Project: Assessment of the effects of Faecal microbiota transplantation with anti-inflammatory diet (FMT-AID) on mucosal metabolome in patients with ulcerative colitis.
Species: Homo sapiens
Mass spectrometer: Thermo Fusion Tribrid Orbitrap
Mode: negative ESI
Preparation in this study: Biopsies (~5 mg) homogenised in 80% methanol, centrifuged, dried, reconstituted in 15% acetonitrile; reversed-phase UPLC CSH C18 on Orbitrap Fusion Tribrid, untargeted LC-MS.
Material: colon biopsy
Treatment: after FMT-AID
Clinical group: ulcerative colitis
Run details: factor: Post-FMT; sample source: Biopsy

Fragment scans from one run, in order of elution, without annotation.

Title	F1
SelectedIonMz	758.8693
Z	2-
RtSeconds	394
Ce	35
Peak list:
82.0295 4; 98.0245 3; 113.0716 3; 124.0401 7; 127.0509 10; 128.0350 100; 129.0385 4; 145.0979 29; 167.0460 5; 167.0823 4;
184.0721 4; 184.1089 6; 195.1134 3; 212.1401 20; 256.1300 42; 257.1335 3

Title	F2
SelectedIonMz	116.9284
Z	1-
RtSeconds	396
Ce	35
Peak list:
73.0292 6; 99.9255 100; 116.9282 87

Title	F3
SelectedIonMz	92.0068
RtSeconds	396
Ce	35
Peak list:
56.7147 98; 61.0174 85; 61.9368 96; 65.9558 80; 70.7147 100; 72.6935 98; 77.7028 91; 82.7806 82

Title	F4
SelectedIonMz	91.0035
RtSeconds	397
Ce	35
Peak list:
51.7399 73; 69.0010 80; 75.0244 100

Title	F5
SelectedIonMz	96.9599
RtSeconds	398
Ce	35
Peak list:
78.9587 48; 79.9570 50; 96.9598 100

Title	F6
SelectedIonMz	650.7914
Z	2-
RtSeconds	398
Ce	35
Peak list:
73.0404 17; 96.0088 19; 97.0404 10; 113.0717 18; 115.0510 88; 127.0510 7; 128.0350 100; 145.0615 24; 145.0979 25; 173.5402 9;
180.1027 16; 181.0980 26; 212.1403 22; 224.1403 11; 241.1191 8; 256.1301 47; 277.1669 8; 339.1671 19

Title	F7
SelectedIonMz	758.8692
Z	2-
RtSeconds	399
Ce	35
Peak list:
98.0244 4; 113.0715 3; 114.0557 4; 124.0400 6; 127.0509 11; 128.0350 100; 145.0979 25; 167.0458 5; 167.0823 5; 184.0723 3;
184.1088 6; 185.0927 3; 212.1402 18; 256.1300 44

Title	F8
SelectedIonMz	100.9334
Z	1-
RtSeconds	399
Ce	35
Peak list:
57.0343 60; 57.4245 30; 59.7408 30; 68.3511 32; 68.5831 30; 74.4307 30; 79.8138 32; 87.5973 35; 100.9335 100

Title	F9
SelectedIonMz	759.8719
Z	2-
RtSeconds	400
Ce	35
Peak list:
82.0295 3; 113.0716 3; 114.0557 3; 124.0401 6; 127.0510 9; 128.0350 100; 129.0383 10; 145.0979 23; 146.1011 3; 167.0459 4;
167.0821 3; 173.5389 24; 184.0726 3; 184.1087 6; 212.1403 15; 256.1300 34; 257.1337 8

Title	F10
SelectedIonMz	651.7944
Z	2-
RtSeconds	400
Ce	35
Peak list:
73.0404 20; 96.0088 21; 97.0404 11; 113.0717 20; 115.0509 90; 127.0509 9; 128.0350 100; 129.0381 9; 145.0615 25; 145.0979 28;
173.5379 6; 180.1026 16; 181.0980 24; 212.1402 20; 224.1404 8; 256.1300 40; 257.1333 8; 339.1672 12

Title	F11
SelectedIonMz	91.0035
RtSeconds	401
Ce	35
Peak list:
66.8140 100; 78.4317 84; 84.9733 93

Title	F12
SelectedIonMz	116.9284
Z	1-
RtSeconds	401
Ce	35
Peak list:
73.0292 6; 99.9255 100; 116.9282 79

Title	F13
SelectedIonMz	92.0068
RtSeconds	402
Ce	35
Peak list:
54.4993 83; 60.8913 99; 67.0071 96; 72.6637 85; 80.7401 96; 86.0446 100

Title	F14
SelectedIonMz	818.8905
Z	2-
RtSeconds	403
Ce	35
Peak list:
82.0296 3; 124.0398 4; 127.0509 8; 128.0350 100; 145.0979 30; 167.0457 6; 173.5351 17; 173.5447 7; 184.0723 5; 212.1401 32;
256.1300 62; 257.1334 5

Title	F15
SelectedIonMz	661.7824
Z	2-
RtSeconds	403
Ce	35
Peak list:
73.0404 12; 96.0088 14; 97.0405 10; 113.0718 22; 115.0509 82; 128.0349 100; 145.0618 24; 145.0975 16; 173.5351 32; 181.0982 19;
212.1400 17; 224.1407 10; 256.1301 26; 278.1127 10; 339.1684 10; 487.8803 9; 699.7755 8; 931.5979 10

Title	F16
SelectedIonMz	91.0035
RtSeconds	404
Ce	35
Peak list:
59.3879 100; 59.7047 91; 60.9226 96

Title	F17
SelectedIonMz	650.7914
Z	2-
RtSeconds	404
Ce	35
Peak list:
73.0404 18; 96.0088 19; 97.0404 12; 113.0717 20; 115.0509 85; 127.0507 8; 128.0349 100; 138.0557 5; 145.0615 23; 145.0979 26;
180.1026 15; 181.0979 27; 212.1401 18; 224.1399 10; 241.1193 7; 256.1301 40; 277.1672 6; 339.1673 18

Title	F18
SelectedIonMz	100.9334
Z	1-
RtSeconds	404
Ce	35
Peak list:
67.9012 32; 67.9836 30; 82.1097 29; 100.9334 100

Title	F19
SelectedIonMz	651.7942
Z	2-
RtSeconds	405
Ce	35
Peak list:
73.0404 19; 78.9588 11; 96.0089 15; 96.9694 13; 113.0716 15; 115.0509 80; 116.0546 8; 128.0349 90; 129.0383 9; 145.0615 21;
145.0978 22; 173.5358 100; 173.5453 26; 180.1030 15; 181.0981 20; 212.1401 17; 256.1302 27; 339.1677 10

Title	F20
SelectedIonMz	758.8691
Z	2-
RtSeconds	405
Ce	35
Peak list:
50.1384 5; 63.7953 6; 66.6522 5; 127.0511 8; 128.0350 100; 145.0980 18; 173.5397 39; 212.1403 6; 256.1302 25; 261.7470 6;
340.8500 5; 428.5173 5; 464.6808 5; 794.6174 5; 1026.0686 6; 1372.1931 6; 1387.4392 6; 1472.8818 6

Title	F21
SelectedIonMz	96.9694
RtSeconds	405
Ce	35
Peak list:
78.9587 91; 79.9571 100

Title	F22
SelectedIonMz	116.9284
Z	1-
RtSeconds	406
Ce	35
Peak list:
73.0292 7; 99.9255 100; 116.9282 88

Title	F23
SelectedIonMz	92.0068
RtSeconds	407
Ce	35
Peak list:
50.4412 86; 52.3261 100; 55.8208 88; 61.3693 87; 61.7803 88; 64.5699 84; 66.6400 92; 87.9164 90

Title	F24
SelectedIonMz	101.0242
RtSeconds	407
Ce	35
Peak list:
83.9306 100

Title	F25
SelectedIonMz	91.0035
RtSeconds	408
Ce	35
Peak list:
51.4853 95; 53.4339 90; 53.9394 98; 61.0355 87; 63.5213 93; 66.7325 95; 67.3591 94; 76.5925 95; 77.0899 99; 84.7842 100

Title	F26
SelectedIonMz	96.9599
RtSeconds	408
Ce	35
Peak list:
78.9587 50; 79.9571 52; 96.9598 100

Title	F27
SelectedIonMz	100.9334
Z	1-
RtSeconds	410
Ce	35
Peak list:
54.9246 32; 57.0343 44; 100.9334 100

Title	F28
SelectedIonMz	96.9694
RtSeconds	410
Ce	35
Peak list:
78.9587 92; 79.9570 100; 93.5328 3

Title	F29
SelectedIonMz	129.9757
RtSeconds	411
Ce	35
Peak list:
61.9880 100; 88.0401 7; 100.9334 3

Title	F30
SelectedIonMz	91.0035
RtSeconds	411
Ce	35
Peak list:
50.4270 97; 52.3227 87; 62.8734 100; 67.0537 79; 75.4579 75; 75.6026 89

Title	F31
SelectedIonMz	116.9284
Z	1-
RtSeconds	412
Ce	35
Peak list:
73.0292 6; 99.9255 100; 116.9282 87

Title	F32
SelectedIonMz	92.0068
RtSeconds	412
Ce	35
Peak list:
58.9102 87; 60.2120 91; 67.5477 85; 72.4636 97; 73.5705 100; 77.4066 99

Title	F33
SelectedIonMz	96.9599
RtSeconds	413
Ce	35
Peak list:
54.9407 1; 78.9588 46; 79.9571 46; 96.9598 100

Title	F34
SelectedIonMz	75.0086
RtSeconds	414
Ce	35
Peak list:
50.9312 8; 64.7642 8; 69.3623 8; 75.0084 100

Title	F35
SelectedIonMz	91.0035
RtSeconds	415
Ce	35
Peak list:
50.2125 100; 55.9261 82; 61.4178 74; 74.2449 74; 78.3776 79; 80.5175 90; 81.0565 79

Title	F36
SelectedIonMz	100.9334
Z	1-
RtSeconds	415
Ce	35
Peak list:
57.0343 67; 67.9462 51; 100.9335 100

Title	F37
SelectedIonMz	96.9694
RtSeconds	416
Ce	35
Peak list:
50.3237 3; 63.4070 3; 74.4824 3; 75.4907 3; 76.2766 3; 78.9587 98; 79.9570 100

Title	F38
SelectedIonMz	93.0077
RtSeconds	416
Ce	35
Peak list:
55.1283 100; 55.4912 96; 56.6830 95; 67.4031 84; 70.4374 83; 73.6048 97; 91.3869 97

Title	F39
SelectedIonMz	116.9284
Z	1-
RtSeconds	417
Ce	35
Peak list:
73.0292 6; 99.9255 100; 116.9282 79

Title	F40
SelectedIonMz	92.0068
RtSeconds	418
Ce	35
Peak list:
53.9017 86; 54.3691 86; 64.5338 92; 66.4612 77; 67.7697 88; 70.8862 100; 73.4939 88; 81.5147 81; 82.5611 88

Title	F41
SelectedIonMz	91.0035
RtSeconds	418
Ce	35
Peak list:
50.7207 88; 51.7369 79; 52.4986 73; 55.1152 80; 56.1340 62; 66.9126 100; 73.5173 72; 77.0189 86

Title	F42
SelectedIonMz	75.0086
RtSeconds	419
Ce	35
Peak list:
59.8152 11; 61.5218 10; 70.0225 13; 70.4511 11; 75.0084 100

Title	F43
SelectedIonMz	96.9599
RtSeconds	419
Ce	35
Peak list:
66.2631 1; 70.8424 1; 77.6898 2; 78.9587 47; 79.9570 44; 96.9598 100

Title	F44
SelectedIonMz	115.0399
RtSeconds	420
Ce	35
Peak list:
63.8859 13; 82.0131 16; 94.0838 16; 97.9310 100; 99.9255 15; 102.9730 12

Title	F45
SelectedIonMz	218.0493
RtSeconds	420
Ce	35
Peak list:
87.9063 43; 89.0637 48; 109.0941 53; 122.8797 44; 149.9897 100; 174.0593 50

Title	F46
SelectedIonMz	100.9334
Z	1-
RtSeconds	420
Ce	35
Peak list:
83.9306 59; 100.9334 100

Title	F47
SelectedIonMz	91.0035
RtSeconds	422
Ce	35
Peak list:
50.4854 100; 54.1702 78; 55.7734 73; 56.1368 85; 56.1742 82; 63.7222 82; 66.8634 77; 76.7736 85; 88.9569 87

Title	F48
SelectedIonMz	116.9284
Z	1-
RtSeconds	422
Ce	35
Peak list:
73.0292 6; 99.9255 100; 116.9282 78

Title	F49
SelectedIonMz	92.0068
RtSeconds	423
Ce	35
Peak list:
52.6836 76; 53.2325 74; 54.4380 100; 56.7353 69; 56.7771 68; 60.4534 78; 64.5507 78; 72.1796 66; 79.5290 66

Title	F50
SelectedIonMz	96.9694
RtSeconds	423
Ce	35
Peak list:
78.9587 88; 79.9571 100

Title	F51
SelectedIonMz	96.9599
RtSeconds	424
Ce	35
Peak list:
78.9587 42; 79.9570 48; 96.9598 100

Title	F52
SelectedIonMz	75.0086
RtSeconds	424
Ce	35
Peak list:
54.1117 8; 58.5829 7; 65.6850 8; 75.0085 100

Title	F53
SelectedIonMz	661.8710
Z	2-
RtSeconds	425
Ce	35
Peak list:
54.5060 9; 127.0511 15; 144.1139 20; 145.0980 100; 153.0666 17; 173.5379 58; 210.0878 13; 211.1566 14; 240.1353 20; 255.1466 23;
403.7346 9; 409.2199 30; 410.2256 12; 523.3002 13; 539.3181 31; 637.5344 10; 780.5957 10; 853.2942 10

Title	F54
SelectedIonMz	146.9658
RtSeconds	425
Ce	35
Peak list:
61.9881 100; 102.9318 4

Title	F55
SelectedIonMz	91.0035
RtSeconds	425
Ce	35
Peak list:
50.4452 95; 53.6197 100; 54.2145 79; 54.8748 83; 58.3106 90; 63.9234 84; 65.2734 82

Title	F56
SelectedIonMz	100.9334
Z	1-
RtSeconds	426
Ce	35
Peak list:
58.9424 32; 87.9505 35; 95.0172 37; 100.9333 100

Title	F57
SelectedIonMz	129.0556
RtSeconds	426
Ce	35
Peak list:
61.9881 18; 98.9388 100; 107.9662 8; 129.0554 14

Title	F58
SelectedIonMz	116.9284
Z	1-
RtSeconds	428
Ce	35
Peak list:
73.0293 5; 99.9255 100; 100.9257 3; 116.9282 76

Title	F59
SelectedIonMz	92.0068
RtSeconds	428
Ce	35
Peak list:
50.0456 76; 50.3381 78; 54.4646 100; 78.0444 94; 83.6480 86

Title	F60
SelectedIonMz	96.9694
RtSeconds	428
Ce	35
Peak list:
78.9587 88; 79.9571 100

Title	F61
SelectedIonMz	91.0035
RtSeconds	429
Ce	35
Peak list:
55.5945 83; 61.5275 89; 69.9716 96; 71.7695 100; 74.5359 80; 80.6009 91

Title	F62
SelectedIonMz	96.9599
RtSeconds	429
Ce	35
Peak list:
50.6018 2; 51.7996 2; 64.1769 2; 78.9588 49; 79.9571 49; 96.9598 100

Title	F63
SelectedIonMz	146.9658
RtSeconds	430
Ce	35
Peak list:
61.9880 100; 102.9317 4

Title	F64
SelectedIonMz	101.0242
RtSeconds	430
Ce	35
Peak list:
58.9427 53; 63.9166 52; 83.9305 100; 85.0712 61

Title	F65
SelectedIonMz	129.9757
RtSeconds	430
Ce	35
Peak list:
61.9881 100; 88.0402 9; 100.9331 3

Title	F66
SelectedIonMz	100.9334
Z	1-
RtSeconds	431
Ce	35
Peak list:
57.0343 48; 83.9306 61; 100.9332 100

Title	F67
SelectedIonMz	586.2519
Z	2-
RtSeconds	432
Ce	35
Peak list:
74.0245 16; 87.0561 41; 96.0088 14; 104.0350 23; 113.0717 22; 127.0508 12; 128.0351 9; 129.0666 100; 145.0614 6; 173.5408 16;
181.0980 27; 223.1087 5; 224.1401 11; 312.1556 6; 337.1881 11; 339.1670 19; 369.1776 12; 469.2423 7

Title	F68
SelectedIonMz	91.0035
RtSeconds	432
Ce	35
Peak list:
52.3347 96; 62.6697 100

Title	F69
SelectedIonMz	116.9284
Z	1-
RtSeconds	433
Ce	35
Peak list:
73.0293 5; 99.9255 100; 116.9282 83

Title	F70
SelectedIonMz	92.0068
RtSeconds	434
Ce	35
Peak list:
60.9585 79; 75.8747 84; 76.2035 84; 87.8541 81; 89.4017 100

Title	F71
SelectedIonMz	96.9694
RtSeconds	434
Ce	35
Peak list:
62.0167 3; 78.9587 95; 79.9571 100

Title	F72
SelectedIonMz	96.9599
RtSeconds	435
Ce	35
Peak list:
65.0215 2; 78.9587 51; 79.9571 45; 96.9598 100

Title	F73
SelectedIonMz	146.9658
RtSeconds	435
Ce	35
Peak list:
61.9881 100; 102.9318 3

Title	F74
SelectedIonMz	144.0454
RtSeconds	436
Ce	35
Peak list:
54.0183 5; 69.9815 6; 86.0304 7; 100.9333 65; 102.1323 6; 144.0451 100
